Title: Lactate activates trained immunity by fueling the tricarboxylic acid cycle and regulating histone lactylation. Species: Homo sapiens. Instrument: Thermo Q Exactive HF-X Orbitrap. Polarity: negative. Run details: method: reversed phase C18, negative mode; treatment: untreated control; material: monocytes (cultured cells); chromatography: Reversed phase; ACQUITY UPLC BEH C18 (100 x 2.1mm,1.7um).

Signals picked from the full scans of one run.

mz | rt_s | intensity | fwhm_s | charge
467.142 | 446 | 3.8e3 | 4 | -
391.154 | 446 | 3.6e3 | 4 | -
436.113 | 446 | 3.4e3 | 4 | -
391.175 | 446 | 3.2e3 | 5 | -
635.295 | 446 | 3.2e3 | 4 | -
465.250 | 446 | 2.8e3 | 4 | -
623.087 | 446 | 2.8e3 | 3 | 3
549.153 | 446 | 2.7e3 | 4 | -
498.129 | 446 | 2.7e3 | 4 | -
593.079 | 446 | 2.6e3 | 4 | -
493.067 | 446 | 2.5e3 | 4 | -
423.044 | 446 | 2.5e3 | 4 | -
440.173 | 446 | 2.3e3 | 3 | -
432.175 | 446 | 2.2e3 | 3 | -
391.106 | 446 | 2.2e3 | 4 | -
477.082 | 446 | 2.2e3 | 4 | -
509.019 | 446 | 2.1e3 | 3 | -
449.117 | 446 | 1.9e3 | 4 | -
581.092 | 446 | 8.1e3 | 5 | 1
441.105 | 446 | 6.1e3 | 4 | 1
625.087 | 446 | 3.7e3 | 5 | 1
434.105 | 446 | 3.5e3 | 3 | -
643.387 | 446 | 2.8e3 | 3 | -
391.194 | 446 | 2.7e3 | 4 | -
603.356 | 446 | 2.7e3 | 2 | 1
394.063 | 446 | 2.7e3 | 4 | -
473.178 | 446 | 2.4e3 | 4 | -
531.119 | 446 | 2.3e3 | 4 | -
417.054 | 446 | 2.0e3 | 5 | -
549.081 | 446 | 1.9e3 | 5 | -
403.175 | 446 | 1.8e3 | 4 | -
511.089 | 446 | 1.8e3 | 4 | -
515.288 | 446 | 1.8e3 | 4 | -
587.109 | 447 | 1.4e4 | 5 | 1
559.112 | 447 | 1.3e4 | 5 | 1
555.099 | 447 | 7.5e3 | 5 | 1
514.129 | 447 | 5.8e3 | 4 | -
504.099 | 447 | 4.1e3 | 4 | -
521.045 | 447 | 3.1e3 | 4 | -
582.118 | 447 | 2.9e3 | 5 | -
411.091 | 447 | 2.7e3 | 3 | -
536.111 | 447 | 2.6e3 | 4 | -
481.094 | 447 | 2.4e3 | 4 | -
404.170 | 447 | 2.1e3 | 5 | -
545.069 | 447 | 2.1e3 | 4 | -
639.072 | 447 | 2.0e3 | 5 | -
453.057 | 447 | 2.0e3 | 4 | -
460.092 | 447 | 2.0e3 | 3 | -
566.118 | 447 | 1.9e3 | 4 | -
438.110 | 447 | 1.9e3 | 4 | -
509.092 | 447 | 5.1e3 | 5 | -
439.235 | 447 | 3.5e3 | 6 | -
443.084 | 447 | 2.4e3 | 4 | -
467.045 | 447 | 2.4e3 | 5 | -
621.086 | 447 | 2.4e3 | 5 | -
571.253 | 447 | 2.4e3 | 5 | -
547.067 | 447 | 2.3e3 | 4 | -
435.108 | 447 | 2.2e3 | 4 | -
414.165 | 447 | 2.0e3 | 4 | -
535.095 | 447 | 1.8e3 | 5 | -
503.147 | 447 | 2.0e3 | 4 | -
410.165 | 448 | 4.5e3 | 4 | 1
638.335 | 449 | 4.9e3 | 16 | -
486.192 | 449 | 2.6e3 | 3 | -
600.298 | 450 | 4.2e3 | 5 | -
391.181 | 450 | 3.5e3 | 4 | -
391.908 | 450 | 3.1e3 | 8 | -
562.828 | 450 | 2.8e3 | 4 | -
397.206 | 450 | 2.4e3 | 3 | -
445.182 | 450 | 2.2e3 | 2 | -
474.855 | 450 | 2.2e3 | 19 | -
460.839 | 450 | 1.9e3 | 16 | -
416.896 | 451 | 5.5e3 | 28 | -
432.869 | 451 | 5.4e3 | 29 | -
465.209 | 451 | 3.7e3 | 6 | -
406.867 | 451 | 1.8e3 | 14 | -
636.319 | 451 | 1.1e4 | 6 | 1
476.266 | 451 | 6.2e3 | 6 | 1
444.874 | 451 | 5.5e3 | 10 | -
611.251 | 451 | 3.9e3 | 5 | 1
530.280 | 451 | 3.4e3 | 3 | -
468.906 | 451 | 2.9e3 | 10 | -
430.885 | 451 | 1.8e3 | 10 | -
514.285 | 451 | 6.8e3 | 4 | 1
500.856 | 451 | 5.7e3 | 43 | -
496.275 | 451 | 5.0e3 | 4 | 1
407.191 | 451 | 3.3e3 | 11 | 1
494.839 | 451 | 2.4e3 | 6 | -
524.876 | 451 | 2.0e3 | 10 | -
422.913 | 452 | 5.4e3 | 28 | -
508.292 | 452 | 5.2e3 | 14 | -
443.137 | 452 | 4.4e3 | 4 | -
392.903 | 452 | 3.1e3 | 12 | -
512.269 | 452 | 1.4e4 | 4 | 1
409.179 | 452 | 7.1e3 | 7 | -
436.198 | 452 | 4.9e3 | 8 | -
531.297 | 452 | 4.8e3 | 4 | 1
484.883 | 452 | 3.8e3 | 12 | -
412.884 | 452 | 3.7e3 | 41 | -
523.284 | 452 | 2.8e3 | 4 | -
411.176 | 452 | 2.7e3 | 6 | -
533.313 | 453 | 1.1e4 | 3 | 1
566.279 | 453 | 4.7e3 | 4 | 1
422.231 | 453 | 2.7e3 | 3 | -
457.201 | 453 | 2.2e3 | 6 | -
460.890 | 453 | 2.1e3 | 6 | -
490.827 | 453 | 3.0e3 | 14 | -
432.895 | 453 | 2.9e3 | 12 | -
422.840 | 453 | 2.8e3 | 37 | -
456.889 | 454 | 2.9e3 | 11 | -
515.269 | 454 | 2.8e3 | 3 | -
464.303 | 454 | 2.4e3 | 3 | 1
558.889 | 454 | 2.2e3 | 10 | -
476.233 | 454 | 2.0e3 | 4 | -
583.269 | 454 | 2.0e3 | 4 | -
634.303 | 454 | 3.8e3 | 4 | -
473.253 | 454 | 2.6e3 | 4 | -
461.234 | 454 | 1.9e3 | 4 | -
596.323 | 454 | 1.8e3 | 5 | -
528.877 | 454 | 1.8e3 | 23 | -
462.197 | 454 | 5.9e3 | 8 | -
552.870 | 454 | 2.6e3 | 10 | -
476.846 | 454 | 2.0e3 | 8 | -
546.248 | 455 | 7.3e3 | 4 | 1
457.141 | 455 | 4.7e3 | 13 | -
394.170 | 455 | 3.5e3 | 4 | 1
447.254 | 455 | 3.0e3 | 2 | -
432.225 | 455 | 2.6e3 | 5 | -
484.219 | 455 | 2.4e3 | 8 | -
478.282 | 455 | 2.4e3 | 12 | -
555.182 | 455 | 2.3e3 | 6 | -
625.234 | 455 | 2.3e3 | 6 | -
516.228 | 455 | 2.1e3 | 7 | -
410.183 | 455 | 1.9e3 | 7 | -
628.292 | 455 | 1.9e3 | 3 | -
511.221 | 455 | 1.9e3 | 2 | -
536.894 | 455 | 1.8e3 | 8 | -
419.206 | 455 | 1.6e4 | 4 | 1
487.193 | 455 | 5.8e3 | 5 | -
412.199 | 455 | 5.1e3 | 7 | -
405.206 | 455 | 4.9e3 | 4 | -
557.198 | 455 | 2.6e3 | 4 | -
566.817 | 455 | 1.9e3 | 15 | -
414.214 | 455 | 6.8e3 | 5 | 1
415.235 | 455 | 6.6e3 | 4 | 1
420.243 | 455 | 5.1e3 | 4 | 1
394.149 | 455 | 2.5e3 | 3 | -
520.864 | 455 | 2.2e3 | 6 | -
454.209 | 456 | 1.2e4 | 10 | -
428.194 | 456 | 4.5e3 | 12 | 1
645.404 | 456 | 3.8e3 | 4 | -
601.325 | 456 | 2.2e3 | 4 | -
395.226 | 456 | 2.0e3 | 4 | -
461.242 | 456 | 1.9e3 | 4 | -
413.219 | 456 | 1.8e3 | 6 | -
606.252 | 456 | 1.8e3 | 9 | -
498.218 | 456 | 4.9e3 | 8 | -
453.099 | 456 | 3.9e3 | 4 | 1
603.356 | 456 | 3.8e3 | 2 | -
630.816 | 456 | 1.8e3 | 11 | -
437.219 | 457 | 1.7e4 | 11 | 1
429.187 | 457 | 6.0e3 | 9 | -
510.254 | 457 | 3.7e3 | 4 | 1
642.270 | 457 | 3.7e3 | 9 | 1
514.222 | 457 | 2.8e3 | 9 | -
410.248 | 457 | 1.8e3 | 8 | -
434.183 | 457 | 6.7e3 | 3 | 1
407.164 | 457 | 5.7e3 | 4 | 1
455.213 | 457 | 3.7e3 | 6 | -
495.226 | 457 | 3.4e3 | 4 | -
442.227 | 457 | 1.9e3 | 6 | -
509.296 | 457 | 1.9e3 | 10 | -
487.249 | 457 | 1.9e3 | 3 | -
437.242 | 457 | 8.5e3 | 4 | 1
410.222 | 458 | 9.2e3 | 3 | 1
417.192 | 458 | 4.3e3 | 10 | -
427.319 | 458 | 2.3e3 | 5 | -
498.271 | 458 | 2.0e3 | 4 | -
603.259 | 458 | 2.0e3 | 9 | -
463.200 | 458 | 1.8e3 | 10 | -
470.196 | 458 | 3.4e3 | 4 | -
540.295 | 458 | 2.0e3 | 7 | -
499.221 | 458 | 2.0e3 | 6 | -
458.223 | 459 | 3.4e3 | 5 | -
424.189 | 459 | 2.3e3 | 4 | -
480.207 | 459 | 1.5e4 | 8 | -
590.276 | 459 | 1.0e4 | 11 | 1
405.266 | 459 | 8.7e3 | 3 | -
494.223 | 459 | 8.2e3 | 5 | -
586.244 | 459 | 6.9e3 | 4 | 1
489.209 | 459 | 6.5e3 | 4 | -
473.253 | 459 | 4.9e3 | 3 | -
611.251 | 459 | 4.1e3 | 9 | -
423.276 | 459 | 3.2e3 | 4 | 1
447.199 | 459 | 2.4e3 | 3 | -
493.247 | 459 | 2.2e3 | 6 | -
441.242 | 459 | 2.0e3 | 4 | -
440.212 | 459 | 1.8e3 | 8 | -
399.186 | 459 | 1.3e4 | 5 | 1
482.223 | 459 | 1.3e4 | 5 | 1
543.256 | 459 | 3.6e3 | 6 | -
557.198 | 459 | 2.7e3 | 3 | -
403.214 | 459 | 2.7e3 | 6 | -
564.261 | 459 | 2.6e3 | 8 | -
406.186 | 459 | 2.4e3 | 5 | -
462.149 | 459 | 2.0e3 | 4 | -
443.258 | 459 | 1.9e3 | 4 | 1
566.278 | 459 | 1.9e3 | 5 | -
475.269 | 460 | 8.5e3 | 4 | 1
418.228 | 460 | 5.5e3 | 5 | -
647.420 | 460 | 2.4e3 | 8 | -
568.234 | 460 | 2.4e3 | 12 | -
392.118 | 460 | 2.3e3 | 4 | -
604.424 | 460 | 2.2e3 | 3 | -
410.249 | 460 | 2.0e3 | 6 | -
391.092 | 460 | 1.8e3 | 2 | -
459.079 | 460 | 2.0e3 | 4 | -
533.361 | 460 | 1.9e3 | 2 | -
409.207 | 461 | 4.2e3 | 4 | -
508.365 | 461 | 2.8e3 | 3 | -
649.267 | 461 | 2.7e3 | 11 | -
533.175 | 461 | 2.0e3 | 5 | -
397.261 | 461 | 7.6e3 | 17 | 1
393.046 | 461 | 5.9e3 | 3 | 1
481.211 | 461 | 4.6e3 | 8 | -
464.212 | 461 | 4.3e3 | 6 | 1
559.270 | 461 | 3.6e3 | 8 | -
414.196 | 461 | 3.3e3 | 9 | 1
400.218 | 461 | 3.1e3 | 4 | -
396.204 | 461 | 2.5e3 | 3 | -
463.212 | 461 | 2.0e3 | 4 | -
512.196 | 461 | 1.9e3 | 23 | -
604.291 | 461 | 1.1e4 | 18 | 1
550.279 | 461 | 9.2e3 | 10 | 1
530.255 | 461 | 5.7e3 | 4 | 1
405.230 | 461 | 4.8e3 | 8 | 1
448.308 | 461 | 4.3e3 | 4 | -
438.197 | 461 | 4.1e3 | 10 | 1
412.181 | 461 | 3.8e3 | 5 | -
456.207 | 461 | 3.3e3 | 5 | -
596.323 | 461 | 3.1e3 | 6 | -
407.191 | 461 | 3.0e3 | 9 | -
469.246 | 461 | 2.5e3 | 20 | -
449.311 | 461 | 2.2e3 | 2 | -
584.227 | 461 | 2.2e3 | 4 | -
496.238 | 461 | 2.1e3 | 12 | -
478.191 | 461 | 2.0e3 | 5 | -
441.251 | 461 | 1.9e3 | 10 | -
425.256 | 462 | 3.6e3 | 10 | -
542.255 | 462 | 1.8e3 | 4 | -
506.350 | 463 | 9.4e3 | 3 | 1
448.221 | 463 | 1.8e3 | 7 | -
648.299 | 463 | 1.7e4 | 4 | 1
390.201 | 463 | 2.3e3 | 4 | -
545.425 | 463 | 4.4e3 | 3 | 1
536.233 | 463 | 3.3e3 | 4 | -
416.212 | 464 | 1.8e4 | 4 | 1
602.276 | 464 | 3.0e3 | 13 | -
413.104 | 464 | 2.4e3 | 7 | -
410.248 | 464 | 2.6e3 | 3 | -
417.113 | 464 | 2.2e3 | 3 | -
627.282 | 465 | 1.6e4 | 8 | 1
423.186 | 465 | 7.2e3 | 10 | -
625.454 | 465 | 4.1e3 | 8 | -
474.236 | 465 | 3.3e3 | 4 | -
616.256 | 465 | 2.2e3 | 5 | -
595.255 | 465 | 2.1e3 | 3 | -
600.260 | 465 | 2.0e3 | 11 | -
552.237 | 465 | 4.2e3 | 4 | -
514.285 | 465 | 4.0e3 | 3 | -
531.301 | 465 | 2.5e3 | 3 | -
510.218 | 465 | 2.1e3 | 5 | -
415.208 | 465 | 2.1e3 | 9 | -
573.330 | 465 | 1.8e3 | 3 | -
435.193 | 465 | 3.8e3 | 5 | -
424.181 | 465 | 3.6e3 | 4 | -
647.420 | 465 | 2.7e3 | 4 | -
537.248 | 465 | 2.6e3 | 3 | -
459.216 | 465 | 2.0e3 | 4 | -
548.264 | 466 | 1.4e4 | 11 | 1
440.230 | 466 | 1.4e4 | 12 | 1
438.214 | 466 | 8.7e3 | 26 | -
441.099 | 466 | 6.4e3 | 4 | 1
492.238 | 466 | 5.5e3 | 4 | -
580.292 | 466 | 4.4e3 | 6 | -
407.209 | 466 | 4.0e3 | 8 | -
581.198 | 466 | 3.8e3 | 4 | -
439.181 | 466 | 3.3e3 | 4 | -
535.191 | 466 | 2.5e3 | 14 | -
412.241 | 466 | 2.2e3 | 4 | -
513.209 | 466 | 8.1e3 | 6 | -
422.225 | 466 | 6.0e3 | 6 | -
557.198 | 466 | 4.3e3 | 6 | -
491.226 | 466 | 2.7e3 | 8 | -
625.266 | 466 | 2.2e3 | 21 | -
550.221 | 466 | 2.0e3 | 6 | -
431.267 | 466 | 1.9e3 | 5 | -
420.244 | 467 | 3.5e3 | 3 | -
479.181 | 467 | 2.4e3 | 5 | -
411.237 | 467 | 9.6e3 | 4 | -
413.211 | 467 | 5.7e3 | 6 | -
479.225 | 467 | 4.1e3 | 6 | -
608.242 | 467 | 2.6e3 | 6 | -
416.230 | 467 | 1.2e4 | 5 | 1
602.314 | 467 | 1.1e4 | 5 | -
403.190 | 467 | 5.3e3 | 5 | -
511.193 | 467 | 5.2e3 | 14 | -
484.212 | 467 | 5.1e3 | 4 | -
576.297 | 467 | 4.0e3 | 10 | 1
501.323 | 467 | 3.5e3 | 6 | 1
410.249 | 467 | 3.0e3 | 4 | -
462.212 | 467 | 2.9e3 | 6 | -
547.213 | 467 | 2.1e3 | 7 | -
603.180 | 467 | 2.1e3 | 12 | -
512.270 | 468 | 1.3e4 | 4 | 1
489.209 | 468 | 1.2e4 | 5 | 1
496.275 | 468 | 7.8e3 | 4 | 1
415.181 | 468 | 4.2e3 | 3 | -
579.181 | 468 | 3.4e3 | 7 | -
437.232 | 468 | 2.9e3 | 5 | -
403.231 | 468 | 2.0e3 | 4 | -
458.890 | 468 | 1.9e3 | 27 | -
455.176 | 468 | 1.8e3 | 6 | -
603.317 | 469 | 3.1e3 | 8 | -
457.256 | 469 | 2.1e3 | 8 | -
461.243 | 469 | 1.9e3 | 7 | -
447.261 | 469 | 5.4e3 | 4 | 1
439.190 | 469 | 2.8e3 | 4 | 1
449.218 | 469 | 2.2e3 | 7 | -
409.261 | 469 | 3.8e3 | 4 | 1
460.238 | 470 | 4.9e3 | 6 | -
423.238 | 470 | 3.3e3 | 8 | -
447.199 | 470 | 3.1e3 | 7 | 1
403.212 | 470 | 2.9e3 | 7 | -
554.255 | 470 | 1.3e4 | 7 | 1
466.856 | 470 | 4.8e3 | 46 | -
480.872 | 470 | 4.2e3 | 10 | -
487.194 | 470 | 4.1e3 | 5 | -
405.193 | 470 | 3.3e3 | 5 | 1
410.249 | 470 | 3.3e3 | 2 | -
499.308 | 470 | 3.0e3 | 4 | 1
555.183 | 470 | 2.0e3 | 3 | -
480.207 | 471 | 1.1e4 | 6 | -
419.206 | 471 | 1.1e4 | 7 | 1
398.869 | 471 | 5.0e3 | 11 | -
438.197 | 471 | 2.7e3 | 2 | -
447.086 | 471 | 2.0e3 | 4 | -
581.243 | 471 | 7.1e3 | 4 | 1
395.226 | 471 | 1.9e3 | 5 | -
571.253 | 472 | 5.1e3 | 22 | -
530.254 | 472 | 4.0e3 | 6 | 1
593.239 | 472 | 2.4e3 | 5 | -
498.254 | 472 | 2.5e3 | 3 | -
431.267 | 473 | 3.6e3 | 4 | 1
432.895 | 473 | 2.1e3 | 14 | -
462.906 | 473 | 7.0e3 | 15 | -
447.237 | 473 | 4.5e3 | 16 | -
640.254 | 473 | 3.5e3 | 27 | -
444.210 | 473 | 3.3e3 | 12 | -
558.816 | 473 | 2.9e3 | 17 | -
460.196 | 473 | 2.8e3 | 5 | -
446.173 | 473 | 2.4e3 | 3 | -
408.859 | 473 | 2.4e3 | 10 | -
424.882 | 473 | 2.2e3 | 20 | -
498.828 | 473 | 1.9e3 | 8 | -
433.177 | 474 | 1.8e3 | 15 | -
415.228 | 474 | 9.9e3 | 4 | -
443.206 | 475 | 1.3e4 | 14 | -
443.266 | 475 | 2.7e3 | 4 | -
406.916 | 475 | 3.3e3 | 9 | -
531.298 | 475 | 2.9e3 | 4 | -
470.223 | 475 | 2.4e3 | 3 | -
390.917 | 475 | 2.4e3 | 9 | -
419.050 | 475 | 2.0e3 | 6 | -
539.289 | 475 | 1.8e3 | 19 | -
595.254 | 475 | 6.9e3 | 4 | -
424.238 | 475 | 6.6e3 | 41 | -
427.034 | 475 | 3.9e3 | 3 | -
594.307 | 475 | 3.8e3 | 5 | -
449.151 | 475 | 2.8e3 | 3 | -
439.218 | 475 | 2.8e3 | 5 | -
533.313 | 475 | 2.4e3 | 3 | -
626.239 | 476 | 9.9e3 | 4 | 1
416.230 | 476 | 8.3e3 | 3 | 1
568.205 | 476 | 3.3e3 | 3 | -
442.246 | 476 | 2.9e3 | 13 | -
537.248 | 476 | 2.8e3 | 3 | 1
398.222 | 476 | 2.7e3 | 3 | -
511.081 | 476 | 2.4e3 | 3 | -
496.202 | 476 | 2.3e3 | 14 | -
429.030 | 476 | 2.2e3 | 4 | -
409.224 | 476 | 2.1e3 | 6 | -
512.862 | 476 | 1.9e3 | 14 | -
466.228 | 476 | 1.9e3 | 33 | -
566.300 | 476 | 1.9e3 | 4 | -
454.053 | 476 | 1.8e3 | 4 | -
614.213 | 476 | 8.7e3 | 4 | 1
634.236 | 476 | 7.7e3 | 4 | 1
558.293 | 476 | 7.6e3 | 3 | 1
594.227 | 476 | 7.1e3 | 3 | 1
